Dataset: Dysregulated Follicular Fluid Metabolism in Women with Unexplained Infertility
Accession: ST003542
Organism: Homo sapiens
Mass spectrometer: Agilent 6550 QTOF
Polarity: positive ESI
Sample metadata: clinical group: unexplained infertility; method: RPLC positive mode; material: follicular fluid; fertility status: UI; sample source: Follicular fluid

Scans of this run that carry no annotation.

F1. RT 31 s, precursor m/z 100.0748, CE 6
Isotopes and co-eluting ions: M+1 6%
Mz: [100.0803]
rel_int: [100]

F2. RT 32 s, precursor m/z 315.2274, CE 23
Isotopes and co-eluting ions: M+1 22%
Mz: [109.0631, 198.9269, 238.9566, 239.9516, 256.9672, 315.2248, 257.9681, 297.2152, 196.9124, 136.9872, 214.9139, 159.0779, 257.1848, 256.2570]
rel_int: [100, 61, 39, 15, 13, 11, 11, 8, 7, 6, 4, 4, 4, 4]

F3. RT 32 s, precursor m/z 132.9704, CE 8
Mz: [107.0417, 105.0650, 131.0825, 116.0459, 101.0301]
rel_int: [100, 54, 37, 26, 14]

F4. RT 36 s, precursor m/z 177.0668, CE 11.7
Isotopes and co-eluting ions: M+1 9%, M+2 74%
Mz: [119.0259, 101.0160, 121.0215, 107.0414, 160.0506, 117.0691, 141.0500, 117.9871, 118.9894, 102.0091, 101.9740, 142.0488, 119.9875, 119.8923]
rel_int: [100, 33, 13, 6, 6, 5, 5, 5, 4, 3, 3, 2, 2, 2]

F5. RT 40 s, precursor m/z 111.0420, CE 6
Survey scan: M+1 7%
Mz: [111.0417, 111.0788]
rel_int: [100, 6]

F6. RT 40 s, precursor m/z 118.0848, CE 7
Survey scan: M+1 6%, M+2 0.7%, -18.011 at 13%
Mz: [118.0846, 100.0282]
rel_int: [100, 1]

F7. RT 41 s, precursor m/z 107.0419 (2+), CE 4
Mz: [109.0740, 109.0998]
rel_int: [100, 64]

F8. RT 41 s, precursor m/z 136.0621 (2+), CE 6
Mz: [136.0594, 107.0402, 119.0254, 138.0510, 109.0621, 110.0586, 109.0746, 119.0133, 118.0238, 139.2697, 119.0589]
rel_int: [100, 37, 22, 20, 19, 15, 14, 11, 5, 4, 2]

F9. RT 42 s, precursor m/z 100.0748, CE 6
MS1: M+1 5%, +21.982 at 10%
Mz: [100.0831, 100.0727, 100.0503, 100.1111]
rel_int: [100, 74, 19, 9]

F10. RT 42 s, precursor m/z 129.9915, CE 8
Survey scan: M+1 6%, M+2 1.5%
Mz: [130.1565, 130.0637, 130.0479, 130.0845, 130.0201, 129.0647]
rel_int: [100, 47, 33, 17, 13, 11]

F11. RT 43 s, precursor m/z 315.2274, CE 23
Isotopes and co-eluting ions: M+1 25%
Mz: [109.0633, 198.9267, 238.9562, 256.9694, 200.9290, 315.2256, 256.2593, 123.0784, 121.0975, 123.1134, 229.1890, 257.9640, 239.1759, 157.8871]
rel_int: [100, 75, 44, 18, 18, 17, 14, 12, 11, 9, 8, 8, 8, 8]

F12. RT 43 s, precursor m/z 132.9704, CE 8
Mz: [105.0680, 113.9611, 107.0500]
rel_int: [100, 85, 39]
